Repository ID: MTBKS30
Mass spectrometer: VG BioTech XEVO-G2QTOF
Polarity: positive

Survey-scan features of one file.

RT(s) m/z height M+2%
44 66.016 5.9e1 -
46 110.008 1.1e3 -
46 68.986 7.9e1 -
129 308.198 1.9e2 -
135 163.041 4.2e1 -
174 691.198 7.6e1 -
174 447.110 5.5e2 -
262 287.054 6.2e2 -
289 122.027 4.2e1 -
302 509.178 3.6e2 -
306 510.183 1.4e2 -
309 491.164 2.1e2 -
314 465.188 3.9e1 -
317 511.196 9.2e2 -
318 512.210 1.7e2 -
322 513.226 1.2e2 -
327 527.192 1.6e3 -
330 1151.341 5.8e2 -
330 528.194 4.4e2 -
330 1054.359 3.5e1 -
351 484.199 6.3e1 -
353 511.198 9.7e1 -
715 147.929 1.2e2 -
765 149.931 1.7e2 -
765 147.930 1.1e2 -
801 141.959 1.1e2 -
